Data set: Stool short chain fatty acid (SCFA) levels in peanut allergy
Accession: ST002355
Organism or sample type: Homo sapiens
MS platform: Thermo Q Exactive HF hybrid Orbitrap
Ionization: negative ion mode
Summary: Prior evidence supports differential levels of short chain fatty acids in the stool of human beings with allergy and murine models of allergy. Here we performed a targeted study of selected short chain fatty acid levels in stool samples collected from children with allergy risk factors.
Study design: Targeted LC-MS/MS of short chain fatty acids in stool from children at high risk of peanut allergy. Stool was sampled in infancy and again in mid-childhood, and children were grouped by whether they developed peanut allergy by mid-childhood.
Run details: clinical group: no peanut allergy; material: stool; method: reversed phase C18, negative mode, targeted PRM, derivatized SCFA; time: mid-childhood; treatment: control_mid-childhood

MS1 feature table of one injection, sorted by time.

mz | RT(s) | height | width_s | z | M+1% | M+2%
310.8871 | 264 | 1.1e4 | 6 | - | - | -
175.0601 | 264 | 1.1e4 | 43 | - | - | -
267.9234 | 264 | 9.6e3 | 4 | - | - | -
319.8887 | 264 | 9.5e3 | 12 | - | - | -
464.8687 | 264 | 9.2e3 | 3 | - | - | -
236.9117 | 264 | 8.5e3 | 5 | - | - | -
151.0389 | 264 | 8.4e3 | 10 | - | - | -
258.8917 | 264 | 8.3e3 | 2 | - | - | -
237.8971 | 264 | 1.7e4 | 10 | - | - | -
359.8618 | 264 | 9.1e3 | 4 | - | - | -
176.8832 | 264 | 8.9e3 | 3 | - | - | -
171.0190 | 264 | 1.1e4 | 5 | - | - | -
214.8917 | 265 | 7.7e3 | 3 | - | - | -
312.8846 | 265 | 1.3e4 | 3 | - | - | -
238.8706 | 265 | 1.2e4 | 48 | - | - | -
226.0691 | 265 | 1.2e4 | 3 | - | - | -
159.0845 | 265 | 1.0e4 | 23 | - | - | -
207.9839 | 265 | 8.5e3 | 19 | - | - | -
191.9303 | 265 | 8.1e3 | 3 | - | - | -
237.9555 | 265 | 8.3e3 | 4 | - | - | -
362.9022 | 266 | 2.2e4 | 31 | - | - | -
292.8701 | 266 | 1.8e4 | 94 | - | - | -
345.9013 | 266 | 1.5e4 | 36 | - | - | -
389.8912 | 266 | 1.4e4 | 37 | - | - | -
177.9046 | 266 | 1.2e4 | 44 | - | - | -
168.8352 | 266 | 1.2e4 | 41 | - | - | -
198.8845 | 266 | 1.1e4 | 3 | - | - | -
169.9064 | 266 | 8.3e3 | 4 | - | - | -
431.8562 | 266 | 7.1e3 | 3 | - | - | -
370.8864 | 266 | 2.4e4 | 99 | - | - | -
316.8966 | 266 | 2.2e4 | 66 | - | - | -
305.9173 | 266 | 1.6e4 | 55 | - | - | -
250.9152 | 266 | 1.0e4 | 8 | - | - | -
187.0603 | 266 | 1.0e4 | 3 | - | - | -
231.8707 | 266 | 1.0e4 | 14 | - | - | -
226.8999 | 266 | 9.8e3 | 3 | - | - | -
162.9072 | 266 | 9.2e3 | 3 | - | - | -
178.8778 | 266 | 9.0e3 | 6 | - | - | -
242.8994 | 266 | 8.1e3 | 2 | - | - | -
317.9217 | 266 | 7.5e3 | 1 | - | - | -
212.8862 | 266 | 1.6e4 | 29 | - | - | -
320.8905 | 266 | 1.0e4 | 2 | - | - | -
376.9037 | 266 | 9.9e3 | 2 | - | - | -
255.0329 | 266 | 1.6e4 | 70 | - | - | -
470.8858 | 267 | 8.2e3 | 6 | - | - | -
396.8814 | 267 | 1.9e4 | 93 | - | - | -
249.9342 | 267 | 1.9e4 | 98 | - | - | -
287.9157 | 267 | 1.0e4 | 6 | - | - | -
229.9367 | 267 | 1.0e4 | 1 | - | - | -
172.8292 | 267 | 9.1e3 | 5 | - | - | -
332.9157 | 267 | 8.1e3 | 4 | - | - | -
208.9824 | 268 | 1.0e4 | 8 | - | - | -
271.9069 | 268 | 1.0e4 | 3 | - | - | -
266.9942 | 268 | 9.0e3 | 6 | - | - | -
354.9569 | 268 | 8.9e3 | 3 | - | - | -
213.0373 | 268 | 8.7e3 | 3 | - | - | -
340.8768 | 268 | 8.6e3 | 3 | - | - | -
283.9467 | 268 | 8.6e3 | 1 | - | - | -
191.9302 | 268 | 7.5e3 | 4 | - | - | -
256.8948 | 268 | 2.0e4 | 68 | - | - | -
159.9641 | 268 | 1.9e4 | 35 | - | - | -
180.9289 | 268 | 1.2e4 | 7 | - | - | -
384.8746 | 268 | 1.0e4 | 6 | - | - | -
193.9259 | 268 | 9.1e3 | 2 | - | - | -
231.0870 | 268 | 9.0e3 | 1 | - | - | -
295.1044 | 268 | 8.4e3 | 2 | - | - | -
255.9505 | 268 | 7.2e3 | 3 | - | - | -
187.9335 | 268 | 2.2e4 | 28 | - | - | -
282.9533 | 268 | 1.2e4 | 35 | - | - | -
252.8831 | 268 | 1.1e4 | 16 | - | - | -
218.9696 | 268 | 9.1e3 | 5 | - | - | -
161.8488 | 268 | 7.8e3 | 2 | - | - | -
320.8905 | 269 | 9.0e3 | 4 | - | - | -
355.8931 | 269 | 8.7e3 | 10 | - | - | -
166.9602 | 269 | 8.4e3 | 2 | - | - | -
168.9465 | 269 | 7.5e3 | 4 | - | - | -
210.9492 | 269 | 1.4e4 | 74 | - | - | -
306.8584 | 269 | 1.0e4 | 10 | - | - | -
200.9397 | 269 | 1.3e4 | 79 | - | - | -
242.8742 | 269 | 1.0e4 | 4 | - | - | -
189.0292 | 270 | 8.3e3 | 4 | - | - | -
226.0691 | 270 | 8.3e3 | 5 | - | - | -
174.9330 | 270 | 7.7e3 | 2 | - | - | -
265.0303 | 270 | 2.0e4 | 51 | - | - | -
154.9950 | 270 | 1.6e4 | 57 | - | - | -
284.9157 | 270 | 1.2e4 | 48 | - | - | -
289.0235 | 270 | 1.2e4 | 3 | - | - | -
168.9192 | 270 | 1.1e4 | 3 | - | - | -
226.9000 | 270 | 1.1e4 | 4 | - | - | -
333.8382 | 270 | 9.6e3 | 6 | - | - | -
431.8562 | 270 | 8.9e3 | 3 | - | - | -
176.8831 | 270 | 7.2e3 | 2 | - | - | -
184.8963 | 270 | 9.2e3 | 5 | - | - | -
239.9346 | 270 | 8.5e3 | 5 | - | - | -
187.0603 | 270 | 1.1e4 | 41 | - | - | -
398.8862 | 270 | 1.1e4 | 6 | - | - | -
340.8767 | 270 | 1.0e4 | 11 | - | - | -
278.9371 | 270 | 7.0e3 | 2 | - | - | -
218.9817 | 271 | 2.9e4 | 51 | - | - | -
166.9422 | 271 | 1.3e4 | 79 | - | - | -
168.9468 | 271 | 1.0e4 | 2 | - | - | -
273.8844 | 271 | 9.8e3 | 4 | - | - | -
156.9864 | 271 | 9.4e3 | 4 | - | - | -
388.8738 | 271 | 8.6e3 | 2 | - | - | -
202.9602 | 271 | 9.3e3 | 6 | - | - | -
426.8067 | 271 | 9.3e3 | 5 | - | - | -
222.9188 | 271 | 8.8e3 | 5 | - | - | -
327.8593 | 271 | 7.5e3 | 1 | - | - | -
286.9695 | 271 | 1.5e4 | 58 | - | - | -
373.9048 | 271 | 9.3e3 | 2 | - | - | -
342.0688 | 271 | 9.3e3 | 3 | - | - | -
386.8620 | 271 | 9.2e3 | 12 | - | - | -
460.8566 | 271 | 9.1e3 | 5 | - | - | -
267.9235 | 271 | 1.2e4 | 38 | - | - | -
173.0446 | 271 | 9.1e3 | 8 | - | - | -
239.1283 | 271 | 7.7e3 | 2 | - | - | -
315.0500 | 272 | 1.1e4 | 3 | - | - | -
365.8487 | 272 | 7.4e3 | 2 | - | - | -
164.8351 | 272 | 1.1e4 | 34 | - | - | -
189.0760 | 272 | 9.0e3 | 4 | - | - | -
227.0530 | 272 | 8.7e3 | 2 | - | - | -
216.8683 | 272 | 7.6e3 | 3 | - | - | -
279.0731 | 272 | 2.6e4 | 4 | - | - | -
226.8985 | 272 | 1.2e4 | 4 | - | - | -
163.0390 | 272 | 7.2e3 | 2 | - | - | -
325.0786 | 272 | 8.8e3 | 3 | - | - | -
393.8492 | 272 | 7.8e3 | 3 | - | - | -
187.0134 | 273 | 1.6e4 | 43 | - | - | -
306.8772 | 273 | 9.6e3 | 6 | - | - | -
168.9462 | 273 | 9.5e3 | 9 | - | - | -
171.8307 | 273 | 6.6e3 | 2 | - | - | -
174.0010 | 273 | 1.2e4 | 54 | - | - | -
254.9053 | 273 | 8.8e3 | 10 | - | - | -
388.8583 | 273 | 8.6e3 | 3 | - | - | -
333.9149 | 273 | 7.1e3 | 2 | - | - | -
184.8888 | 273 | 1.0e4 | 32 | - | - | -
367.9061 | 273 | 1.0e4 | 3 | - | - | -
310.8870 | 273 | 8.3e3 | 2 | - | - | -
166.9602 | 273 | 7.3e3 | 5 | - | - | -
268.0573 | 274 | 1.6e4 | 5 | - | - | -
246.9230 | 274 | 1.0e4 | 19 | - | - | -
247.8897 | 274 | 8.5e3 | 6 | - | - | -
164.0342 | 274 | 8.1e3 | 4 | - | - | -
258.8917 | 274 | 9.8e3 | 7 | - | - | -
151.0389 | 274 | 9.5e3 | 5 | - | - | -
219.9306 | 274 | 9.1e3 | 6 | - | - | -
319.9833 | 274 | 8.7e3 | 5 | - | - | -
379.9217 | 274 | 8.0e3 | 2 | - | - | -
293.0607 | 274 | 1.4e4 | 4 | - | - | -
164.8945 | 275 | 1.0e4 | 12 | - | - | -
433.8363 | 275 | 1.1e4 | 20 | - | - | -
405.8761 | 275 | 9.6e3 | 3 | - | - | -
180.9297 | 275 | 1.3e4 | 6 | - | - | -
226.9001 | 275 | 1.1e4 | 7 | - | - | -
227.0531 | 275 | 9.0e3 | 10 | - | - | -
240.8866 | 275 | 7.0e3 | 2 | - | - | -
292.0686 | 276 | 2.1e4 | 4 | - | - | -
355.8547 | 276 | 1.5e4 | 33 | - | - | -
312.8754 | 276 | 8.4e3 | 6 | - | - | -
172.8292 | 276 | 8.3e3 | 6 | - | - | -
192.0658 | 276 | 7.2e3 | 3 | - | - | -
470.2518 | 276 | 1.3e4 | 2 | - | - | -
356.9237 | 276 | 1.1e4 | 6 | - | - | -
215.0667 | 276 | 8.3e3 | 5 | - | - | -
460.8571 | 276 | 6.6e3 | 1 | - | - | -
239.9345 | 276 | 9.6e3 | 4 | - | - | -
213.9632 | 276 | 9.5e3 | 2 | - | - | -
255.9505 | 276 | 7.6e3 | 7 | - | - | -
310.8872 | 276 | 7.5e3 | 2 | - | - | -
343.0854 | 276 | 1.4e4 | 4 | - | - | -
319.8888 | 276 | 1.0e4 | 4 | - | - | -
289.8900 | 276 | 8.6e3 | 10 | - | - | -
202.9601 | 276 | 7.7e3 | 3 | - | - | -
210.9829 | 277 | 1.1e4 | 40 | - | - | -
259.9091 | 277 | 9.5e3 | 15 | - | - | -
189.0292 | 277 | 9.2e3 | 3 | - | - | -
259.0134 | 277 | 1.5e4 | 44 | - | - | -
181.0156 | 277 | 1.2e4 | 25 | - | - | -
281.8544 | 277 | 1.0e4 | 5 | - | - | -
310.1155 | 277 | 9.5e3 | 2 | - | - | -
417.9247 | 277 | 8.8e3 | 10 | - | - | -
168.9479 | 277 | 8.6e3 | 3 | - | - | -
332.9158 | 277 | 8.3e3 | 3 | - | - | -
189.9068 | 277 | 8.1e3 | 4 | - | - | -
426.8067 | 277 | 7.6e3 | 2 | - | - | -
226.0691 | 277 | 7.4e3 | 5 | - | - | -
174.9152 | 277 | 6.9e3 | 1 | - | - | -
208.9162 | 277 | 7.3e3 | 2 | - | - | -
162.9072 | 278 | 1.1e4 | 17 | - | - | -
198.8846 | 278 | 1.1e4 | 3 | - | - | -
183.9137 | 278 | 1.0e4 | 4 | - | - | -
213.0374 | 278 | 7.4e3 | 2 | - | - | -
258.8917 | 278 | 7.3e3 | 2 | - | - | -
398.8862 | 278 | 9.3e3 | 9 | - | - | -
384.8747 | 278 | 8.8e3 | 5 | - | - | -
367.9062 | 278 | 7.4e3 | 2 | - | - | -
161.0445 | 278 | 6.6e3 | 3 | - | - | -
342.9472 | 278 | 1.0e4 | 14 | - | - | -
308.9116 | 278 | 8.3e3 | 2 | - | - | -
245.1026 | 278 | 7.6e3 | 3 | - | - | -
237.9556 | 278 | 7.1e3 | 3 | - | - | -
174.9330 | 278 | 7.0e3 | 2 | - | - | -
240.8865 | 279 | 8.8e3 | 8 | - | - | -
284.9061 | 279 | 7.8e3 | 1 | - | - | -
393.8494 | 279 | 7.6e3 | 4 | - | - | -
306.8771 | 279 | 1.1e4 | 21 | - | - | -
282.8796 | 279 | 8.8e3 | 8 | - | - | -
373.9048 | 279 | 8.7e3 | 12 | - | - | -
460.8567 | 279 | 8.0e3 | 9 | - | - | -
213.8869 | 279 | 7.8e3 | 2 | - | - | -
160.9143 | 279 | 2.6e4 | 84 | - | - | -
464.8688 | 279 | 8.5e3 | 6 | - | - | -
319.9833 | 279 | 7.9e3 | 5 | - | - | -
266.9942 | 279 | 8.8e3 | 15 | - | - | -
286.9118 | 279 | 7.6e3 | 2 | - | - | -
152.9243 | 280 | 9.4e3 | 12 | - | - | -
355.8931 | 280 | 7.9e3 | 1 | - | - | -
217.1075 | 280 | 6.5e3 | 2 | - | - | -
180.9290 | 280 | 1.3e4 | 19 | - | - | -
165.9296 | 280 | 8.6e3 | 10 | - | - | -
392.8461 | 280 | 7.7e3 | 4 | - | - | -
178.8778 | 280 | 7.3e3 | 2 | - | - | -
252.8834 | 280 | 8.8e3 | 7 | - | - | -
213.0373 | 280 | 8.4e3 | 6 | - | - | -
171.8309 | 280 | 8.1e3 | 3 | - | - | -
273.0978 | 280 | 7.8e3 | 9 | - | - | -
189.0292 | 280 | 7.5e3 | 3 | - | - | -
320.8906 | 281 | 7.6e3 | 2 | - | - | -
320.8706 | 281 | 7.6e3 | 10 | - | - | -
243.9172 | 281 | 7.5e3 | 2 | - | - | -
243.0870 | 281 | 7.2e3 | 2 | - | - | -
171.0265 | 281 | 1.7e4 | 45 | - | - | -
284.9061 | 281 | 9.7e3 | 29 | - | - | -
234.1576 | 281 | 9.3e3 | 6 | - | - | -
231.8532 | 281 | 9.3e3 | 3 | - | - | -
271.9069 | 281 | 8.9e3 | 10 | - | - | -
258.8916 | 281 | 8.5e3 | 2 | - | - | -
174.9330 | 281 | 8.3e3 | 3 | - | - | -
168.9473 | 281 | 8.2e3 | 3 | - | - | -
287.9155 | 281 | 6.7e3 | 5 | - | - | -
218.9696 | 281 | 9.0e3 | 18 | - | - | -
317.9217 | 281 | 8.0e3 | 6 | - | - | -
464.8781 | 281 | 7.6e3 | 2 | - | - | -
154.9454 | 281 | 1.6e4 | 92 | - | - | -
321.9422 | 281 | 1.2e4 | 8 | - | - | -
332.9157 | 281 | 8.0e3 | 6 | - | - | -
213.8869 | 281 | 7.2e3 | 3 | - | - | -
254.0970 | 282 | 1.8e4 | 4 | - | - | -
189.0759 | 282 | 9.4e3 | 63 | - | - | -
314.9237 | 282 | 8.9e3 | 7 | - | - | -
159.9808 | 282 | 7.7e3 | 11 | - | - | -
203.0917 | 282 | 7.5e3 | 3 | - | - | -
283.9465 | 282 | 6.8e3 | 2 | - | - | -
251.0781 | 283 | 1.2e4 | 4 | - | - | -
388.8737 | 283 | 9.2e3 | 7 | - | - | -
251.8632 | 283 | 7.7e3 | 3 | - | - | -
425.1314 | 283 | 7.6e3 | 3 | - | - | -
181.1534 | 283 | 1.2e4 | 4 | - | - | -
187.9105 | 283 | 1.0e4 | 2 | - | - | -
405.8761 | 283 | 1.0e4 | 6 | - | - | -
226.0691 | 283 | 7.9e3 | 6 | - | - | -
200.0095 | 283 | 6.4e3 | 2 | - | - | -
423.8425 | 283 | 1.4e4 | 15 | - | - | -
168.9471 | 283 | 7.4e3 | 3 | - | - | -
386.8621 | 284 | 1.0e4 | 4 | - | - | -
456.8785 | 284 | 7.7e3 | 8 | - | - | -
198.9219 | 284 | 6.8e3 | 4 | - | - | -
340.0101 | 284 | 1.0e4 | 3 | - | - | -
277.9061 | 284 | 9.0e3 | 3 | - | - | -
191.9306 | 284 | 8.6e3 | 9 | - | - | -
281.8545 | 284 | 8.1e3 | 7 | - | - | -
287.9157 | 284 | 8.1e3 | 7 | - | - | -
336.9078 | 284 | 7.2e3 | 4 | - | - | -
247.8897 | 284 | 6.7e3 | 2 | - | - | -
203.0553 | 284 | 1.5e4 | 5 | - | - | -
198.8849 | 284 | 9.5e3 | 3 | - | - | -
231.8532 | 284 | 7.0e3 | 2 | - | - | -
173.0446 | 284 | 6.4e3 | 5 | - | - | -
427.1467 | 285 | 1.8e4 | 4 | - | - | -
217.1075 | 285 | 8.9e3 | 5 | - | - | -
226.8996 | 285 | 8.2e3 | 3 | - | - | -
242.8994 | 285 | 8.7e3 | 2 | - | - | -
273.0475 | 285 | 8.4e3 | 3 | - | - | -
165.9295 | 285 | 8.0e3 | 2 | - | - | -
221.8419 | 285 | 7.9e3 | 2 | - | - | -
355.8933 | 285 | 6.9e3 | 4 | - | - | -
235.8612 | 286 | 1.3e4 | 22 | - | - | -
234.1576 | 286 | 1.0e4 | 26 | - | - | -
195.9062 | 286 | 7.8e3 | 4 | - | - | -
215.0667 | 286 | 7.0e3 | 2 | - | - | -
161.0445 | 286 | 6.9e3 | 3 | - | - | -
171.0189 | 286 | 8.5e3 | 6 | - | - | -
377.8435 | 286 | 1.1e4 | 2 | - | - | -
159.0845 | 286 | 7.7e3 | 2 | - | - | -
384.8622 | 287 | 9.6e3 | 14 | - | - | -
176.8831 | 287 | 7.3e3 | 2 | - | - | -
350.9235 | 287 | 7.0e3 | 3 | - | - | -
391.8965 | 287 | 7.8e3 | 2 | - | - | -
191.9308 | 287 | 7.6e3 | 5 | - | - | -
240.8864 | 287 | 7.3e3 | 3 | - | - | -
209.0118 | 287 | 6.6e3 | 5 | - | - | -
174.9331 | 287 | 9.1e3 | 3 | - | - | -
277.9061 | 287 | 8.3e3 | 2 | - | - | -
289.8899 | 287 | 7.1e3 | 2 | - | - | -
151.0389 | 287 | 6.7e3 | 2 | - | - | -
240.9242 | 287 | 1.1e4 | 72 | - | - | -
187.9409 | 287 | 1.0e4 | 11 | - | - | -
226.9002 | 288 | 9.8e3 | 4 | - | - | -
204.9659 | 288 | 9.4e3 | 5 | - | - | -
247.8898 | 288 | 8.4e3 | 5 | - | - | -
208.9825 | 288 | 7.5e3 | 5 | - | - | -
393.8494 | 288 | 6.4e3 | 4 | - | - | -
290.8732 | 288 | 2.1e4 | 104 | - | - | -
398.8863 | 288 | 9.5e3 | 4 | - | - | -
183.9136 | 288 | 9.2e3 | 3 | - | - | -
269.9059 | 288 | 8.2e3 | 12 | - | - | -
208.9162 | 288 | 7.6e3 | 2 | - | - | -
174.9139 | 288 | 1.8e4 | 23 | - | - | -
244.9598 | 288 | 1.5e4 | 76 | - | - | -
257.0486 | 288 | 9.7e3 | 39 | - | - | -
273.0978 | 288 | 9.6e3 | 5 | - | - | -
470.8857 | 288 | 9.2e3 | 17 | - | - | -
333.8772 | 288 | 7.5e3 | 14 | - | - | -
207.8773 | 288 | 7.3e3 | 10 | - | - | -
306.8584 | 289 | 1.0e4 | 38 | - | - | -
158.8918 | 289 | 8.9e3 | 36 | - | - | -
215.0667 | 289 | 8.5e3 | 2 | - | - | -
392.8462 | 289 | 8.0e3 | 3 | - | - | -
495.8456 | 289 | 7.9e3 | 2 | - | - | -
255.9504 | 289 | 7.6e3 | 3 | - | - | -
166.9602 | 289 | 7.4e3 | 7 | - | - | -
226.8972 | 289 | 7.2e3 | 4 | - | - | -
164.8945 | 289 | 6.6e3 | 11 | - | - | -
249.9247 | 289 | 6.9e3 | 3 | - | - | -
199.0017 | 289 | 8.5e3 | 8 | - | - | -
298.9008 | 289 | 8.1e3 | 4 | - | - | -
224.0671 | 289 | 1.7e4 | 5 | - | - | -
233.9176 | 289 | 7.4e3 | 3 | - | - | -
342.0940 | 290 | 1.1e4 | 4 | - | - | -
317.9217 | 290 | 9.0e3 | 3 | - | - | -
159.0845 | 290 | 7.1e3 | 4 | - | - | -
162.9072 | 290 | 7.4e3 | 5 | - | - | -
243.0870 | 290 | 7.2e3 | 4 | - | - | -
172.8292 | 290 | 7.9e3 | 13 | - | - | -
180.9304 | 290 | 6.5e3 | 2 | - | - | -
187.9105 | 290 | 9.5e3 | 7 | - | - | -
387.8756 | 290 | 8.3e3 | 21 | - | - | -
168.9471 | 290 | 8.3e3 | 5 | - | - | -
252.8827 | 290 | 7.9e3 | 2 | - | - | -
259.9090 | 290 | 7.6e3 | 1 | - | - | -
169.9443 | 290 | 7.2e3 | 3 | - | - | -
278.9371 | 290 | 7.2e3 | 2 | - | - | -
237.9555 | 291 | 8.8e3 | 2 | - | - | -
379.1794 | 291 | 8.2e3 | 2 | - | - | -
332.9158 | 291 | 8.6e3 | 6 | - | - | -
151.0389 | 291 | 6.9e3 | 3 | - | - | -
284.9555 | 291 | 6.5e3 | 3 | - | - | -
222.9188 | 292 | 9.5e3 | 54 | - | - | -
159.1015 | 292 | 8.7e3 | 22 | - | - | -
257.1027 | 292 | 7.6e3 | 3 | - | - | -
173.0446 | 292 | 7.5e3 | 2 | - | - | -
390.8916 | 292 | 6.9e3 | 5 | - | - | -
273.0978 | 292 | 6.7e3 | 2 | - | - | -
213.0220 | 292 | 2.6e4 | 53 | - | - | -
312.8845 | 292 | 1.1e4 | 67 | - | - | -
287.9158 | 292 | 8.6e3 | 5 | - | - | -
254.9054 | 292 | 8.3e3 | 4 | - | - | -
368.9190 | 292 | 8.1e3 | 3 | - | - | -
398.8862 | 292 | 7.5e3 | 1 | - | - | -
333.0178 | 292 | 7.1e3 | 2 | - | - | -
231.8707 | 292 | 6.9e3 | 2 | - | - | -
161.0445 | 292 | 6.5e3 | 3 | - | - | -
385.8796 | 292 | 1.0e4 | 25 | - | - | -
321.9422 | 292 | 8.7e3 | 19 | - | - | -
251.9015 | 292 | 7.3e3 | 4 | - | - | -
202.9602 | 292 | 1.0e4 | 13 | - | - | -
165.9296 | 292 | 9.0e3 | 11 | - | - | -
214.1442 | 292 | 7.8e3 | 10 | - | - | -
355.8931 | 292 | 7.3e3 | 5 | - | - | -
242.8743 | 292 | 7.2e3 | 4 | - | - | -
165.8934 | 292 | 7.2e3 | 2 | - | - | -
365.8886 | 293 | 1.5e4 | 29 | - | - | -
312.9351 | 293 | 7.0e3 | 5 | - | - | -
221.8418 | 293 | 6.9e3 | 4 | - | - | -
171.0190 | 293 | 6.4e3 | 3 | - | - | -
207.0114 | 293 | 8.9e3 | 3 | - | - | -
204.9659 | 293 | 8.3e3 | 8 | - | - | -
181.9310 | 293 | 9.6e3 | 35 | - | - | -
211.8301 | 293 | 8.6e3 | 3 | - | - | -
227.0919 | 293 | 7.1e3 | 6 | - | - | -
322.9039 | 293 | 2.0e4 | 64 | - | - | -
464.8687 | 293 | 1.2e4 | 14 | - | - | -
231.0869 | 293 | 9.3e3 | 9 | - | - | -
168.9474 | 293 | 9.1e3 | 5 | - | - | -
214.8832 | 293 | 8.0e3 | 5 | - | - | -
233.9176 | 293 | 7.1e3 | 3 | - | - | -
462.8787 | 293 | 6.6e3 | 4 | - | - | -
220.9233 | 294 | 1.2e4 | 49 | - | - | -
314.9237 | 294 | 8.4e3 | 2 | - | - | -
257.1027 | 294 | 7.7e3 | 2 | - | - | -
